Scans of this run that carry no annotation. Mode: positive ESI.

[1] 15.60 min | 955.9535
637.305;100
638.308;36
581.244;30
582.247;8
639.312;8

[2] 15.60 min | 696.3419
637.303;100
581.242;44
393.086;33
638.307;33
337.023;22
525.180;19
659.286;13
582.246;11
147.116;8
639.310;6
526.184;6
394.090;5
469.120;4

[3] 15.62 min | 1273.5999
637.306;100
1273.601;35
638.310;34
581.244;15
639.313;7
582.247;5

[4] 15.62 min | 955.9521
637.305;100
638.308;33
581.242;28
582.245;9
639.313;8

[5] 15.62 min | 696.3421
637.304;100
581.242;53
638.309;35
393.086;33
525.180;26
337.024;22
582.245;15
659.287;13
147.116;7
526.183;7
394.090;6
639.312;5
239.047;4

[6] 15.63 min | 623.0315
623.031;100
540.006;77
393.970;44
477.990;43
558.017;33
331.955;28
455.989;28
413.976;28
475.994;26
415.972;23
125.991;16

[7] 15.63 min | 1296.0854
659.287;100
1296.088;44
660.291;34
977.436;23
977.938;22
978.438;15
637.305;8
1293.603;7
661.294;7
978.939;6
1294.106;5
638.310;4

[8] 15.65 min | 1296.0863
659.287;100
1296.084;38
660.290;35
977.935;21
977.433;21
978.437;14
637.304;8
661.292;7
1293.603;5
978.939;5

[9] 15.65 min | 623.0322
623.033;100
540.008;85
477.989;47
393.971;39
475.995;34
558.017;30
331.953;28
413.978;25
455.987;25
289.941;21
415.972;20
269.936;15
373.963;13

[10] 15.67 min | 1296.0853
659.288;100
1296.086;44
660.291;35
977.937;24
977.436;23
978.437;14
637.306;9
661.295;7
1293.605;7
978.940;6
975.455;4
1294.109;4

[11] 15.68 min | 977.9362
659.287;100
977.937;78
660.291;35
637.306;12
661.293;7
638.306;5

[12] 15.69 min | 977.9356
659.286;100
977.935;91
660.290;36
637.306;12
661.292;8
975.452;6
638.308;5

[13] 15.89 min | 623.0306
623.032;100
540.006;94
477.989;42
393.971;39
475.992;32
331.954;32
558.020;27
455.989;27
413.977;25
415.972;25
351.963;20
289.943;17
125.990;16

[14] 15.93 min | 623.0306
623.032;100
540.007;86
477.989;51
393.972;45
475.993;34
413.979;26
558.019;24
331.954;22
415.973;21
455.989;18
351.959;14
289.942;14
541.010;13
269.937;12

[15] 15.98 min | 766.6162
250.178;100
221.175;82
408.308;62
266.172;29
81.019;28
222.180;20
236.161;19
409.310;16
251.181;16
220.168;14
206.151;12
362.303;12
178.120;11
94.026;10
150.089;9
164.104;9
136.074;7
192.135;6
249.168;6
294.165;5
122.057;5
108.042;5

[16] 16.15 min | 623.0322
623.031;100
540.005;80
393.971;44
477.991;36
331.953;31
558.018;29
475.994;29
455.987;27
413.977;27
415.973;24
351.960;23
289.943;17
125.991;17
269.937;16
457.983;11
290.924;10
291.939;9

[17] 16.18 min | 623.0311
623.033;100
540.007;82
393.970;40
477.989;39
558.016;33
331.953;30
455.989;30
475.994;28
413.978;24
289.943;21
415.974;19
351.959;16
274.930;11
541.011;10
333.951;10
329.959;10
125.992;9
395.968;9
353.957;9

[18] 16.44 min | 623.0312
623.031;100
540.006;86
393.971;45
477.991;42
558.018;36
475.994;30
413.978;24
455.990;23
331.957;20
351.959;20
415.973;19
269.936;17
291.939;17
541.008;16

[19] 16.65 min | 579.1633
105.033;100
335.092;13
301.141;11
106.037;5

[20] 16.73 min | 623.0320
623.031;100
540.006;84
477.988;51
393.972;41
455.985;34
558.016;34
413.976;31
475.994;30
415.974;29
331.953;27
290.927;20
269.935;18

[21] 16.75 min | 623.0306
623.030;100
540.006;85
477.990;42
455.988;39
475.993;29
393.969;29
413.978;20
415.973;18
289.942;17
125.991;14

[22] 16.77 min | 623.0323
623.030;100
540.006;73
393.968;39
475.996;32
477.988;27
558.016;25
331.954;23
455.989;20
289.942;19
413.976;19
125.991;18
415.969;18
351.960;15

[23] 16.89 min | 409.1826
172.115;100
116.053;41
204.087;32
173.118;10
89.042;4

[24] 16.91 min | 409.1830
172.115;100
116.053;39
204.087;36
173.118;10

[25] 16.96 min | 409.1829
172.115;100
116.052;43
204.088;34
173.118;11
128.144;6
205.090;5

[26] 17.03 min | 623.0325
623.031;100
540.006;80
477.988;46
393.971;36
475.997;31
455.989;27
558.016;26
331.952;25
620.912;23
415.973;22
289.941;19
413.975;18

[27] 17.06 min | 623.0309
623.031;100
540.006;82
477.989;44
413.978;34
393.970;32
558.019;29
331.955;24
455.989;23
475.993;23
289.942;22
415.974;20
351.960;17
269.936;14

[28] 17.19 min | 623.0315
623.031;100
540.007;80
393.970;47
477.989;39
558.015;39
475.994;36
331.954;32
415.972;26
455.987;25
413.978;25
289.942;22
351.959;18
353.952;13
311.945;12

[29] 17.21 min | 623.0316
623.032;100
540.006;88
393.971;60
477.989;54
475.994;42
558.018;39
455.986;33
413.976;31
415.973;29
331.952;27
351.959;25
289.943;22
125.990;17
269.937;17
290.927;17
186.963;12

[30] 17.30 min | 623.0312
623.030;100
540.007;93
477.990;63
393.970;54
475.994;41
558.017;37
331.953;36
455.987;33
415.974;32
413.975;29
289.943;26
351.958;25
125.991;22
269.937;20
353.957;15
309.950;14
291.939;13

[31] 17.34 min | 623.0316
623.032;100
540.007;92
393.971;45
477.991;43
455.987;33
558.018;33
331.953;29
413.976;28
475.996;27
289.943;23
351.958;18
415.973;17
353.952;16
269.937;16

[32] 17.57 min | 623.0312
623.031;100
540.005;83
477.989;49
393.970;44
331.953;32
558.016;30
455.986;26
475.993;25
289.942;23
413.975;22
125.990;19
415.972;16

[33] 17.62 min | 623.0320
623.031;100
540.007;80
393.970;52
477.988;43
455.988;30
475.992;27
331.954;23
415.972;20
558.016;18
413.977;18
290.925;17

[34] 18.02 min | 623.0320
623.033;100
540.007;82
393.971;50
477.991;38
475.995;37
455.990;32
223.053;30
331.954;29
415.972;28
413.976;26

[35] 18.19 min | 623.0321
623.032;100
540.008;75
477.991;64
393.970;41
331.955;33
475.993;30
413.978;30
455.988;30
558.021;24
290.927;21

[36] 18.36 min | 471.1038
116.052;100
172.115;96
471.104;93
173.118;9
128.143;7
117.055;5

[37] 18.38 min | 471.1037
471.104;100
172.115;82
116.052;80
173.118;8
128.143;6
117.055;5

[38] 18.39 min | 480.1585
439.132;100
116.052;60
441.130;40
172.115;31
440.135;21
140.143;11
285.027;7

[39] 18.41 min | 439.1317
439.132;100
116.052;50
172.115;36
140.143;13
204.087;8
285.027;5
173.118;5
295.024;4
234.036;3
117.055;2
98.097;2

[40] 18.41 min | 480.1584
439.131;100
116.052;60
441.129;40
172.115;31
440.134;20
140.143;10
285.027;7
204.087;4
295.023;4

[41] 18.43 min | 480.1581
439.132;100
116.052;72
441.129;42
172.115;33
440.135;21
140.143;11
285.027;7
204.087;5

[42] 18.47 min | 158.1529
158.153;100
102.091;20
156.138;2

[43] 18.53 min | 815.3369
439.132;100
172.115;78
441.130;47
116.052;41
440.135;22
140.142;11
173.118;7
219.173;5
442.132;5
382.060;4

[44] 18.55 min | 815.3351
439.132;100
172.115;76
441.130;45
116.052;38
440.134;20
140.143;8
173.119;5
442.133;4

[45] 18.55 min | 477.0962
475.098;100
116.052;68
172.115;53
439.132;36
174.111;20
118.048;19
477.098;15
173.118;12
117.055;10
440.134;5
175.115;4
140.142;4
128.143;4

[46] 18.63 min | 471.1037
116.052;100
172.115;91
471.104;79
173.118;9
128.143;7
117.056;5

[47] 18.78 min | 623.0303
623.031;100
540.006;77
477.991;48
393.969;36
475.992;27
455.987;23
331.952;20
415.971;20
558.016;20
289.943;19
413.973;19

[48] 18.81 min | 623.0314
623.031;100
540.006;78
477.991;40
393.969;34
413.977;33
331.954;31
455.989;29
475.995;25
415.971;25

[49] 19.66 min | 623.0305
623.030;100
540.006;91
413.978;39
393.970;35
477.992;35

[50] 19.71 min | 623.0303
623.031;100
540.005;76
393.969;41
477.988;38
455.984;36
475.994;36

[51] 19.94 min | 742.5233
119.085;100
681.471;24
682.474;13
120.088;8

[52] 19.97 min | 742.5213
119.085;100
681.469;25
682.475;12
120.088;9
129.055;5

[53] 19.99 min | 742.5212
119.085;100
681.470;25
682.475;12
120.088;10

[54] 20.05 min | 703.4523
703.453;100
119.085;2

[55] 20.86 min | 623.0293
540.006;100
623.034;95
393.970;43
477.988;40

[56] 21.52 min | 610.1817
355.070;100
73.046;98
610.184;79
221.084;77
266.999;60
147.066;58
281.051;48
149.044;34
285.009;32
299.061;31
239.095;30
356.070;28
357.067;17
222.085;15
400.987;12
282.051;10
267.999;9
286.009;8
418.996;8
268.994;8
74.047;8
326.965;8

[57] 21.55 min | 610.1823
73.047;100
355.070;92
221.084;72
610.183;65
266.999;63
147.065;57
281.051;55
285.010;39
149.045;33
356.070;31
299.062;29
239.095;27
400.985;18
222.085;16
357.068;15
267.999;15
282.052;13
286.010;10
326.966;8
268.996;8
418.997;8
207.032;7

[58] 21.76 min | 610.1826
73.046;100
355.069;88
221.084;64
610.183;60
266.998;52
147.065;50
281.050;45
285.009;41
299.061;31
149.044;27
356.070;24
239.095;24
400.983;16
268.000;15
222.085;15
357.066;13
282.051;11
286.009;9
418.995;7
300.062;7
326.965;7
148.068;7

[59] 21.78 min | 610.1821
73.047;100
355.070;82
221.084;68
610.184;57
266.999;54
147.065;49
281.052;41
285.010;34
239.095;30
149.045;29
299.062;28
356.071;22
357.066;14
268.000;13
282.051;13
400.986;13
222.085;13
300.062;9
148.066;9
286.010;8
418.996;7
167.054;7

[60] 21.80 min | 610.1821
73.046;100
355.069;93
610.183;73
221.084;70
266.999;60
281.051;54
147.065;51
285.009;47
149.045;34
299.062;31
356.071;31
239.095;24
400.984;17
222.085;16
357.068;14
267.998;13
282.052;12
148.066;10
207.032;9
286.011;9
268.997;8
74.047;8

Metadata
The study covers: Burkholderia cenocepacia J2315, Burkholderia cenocepacia K56-2Valvano
Instrument: impact II
Preparation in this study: Cultures extracted with ethyl acetate or C18 SPE; extracts analysed by UPLC-HRMS/MS on a Bruker impact II in positive mode.
Sample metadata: method: positive mode, impact II; medium: M9 minimal medium; extract: C18 SPE
Data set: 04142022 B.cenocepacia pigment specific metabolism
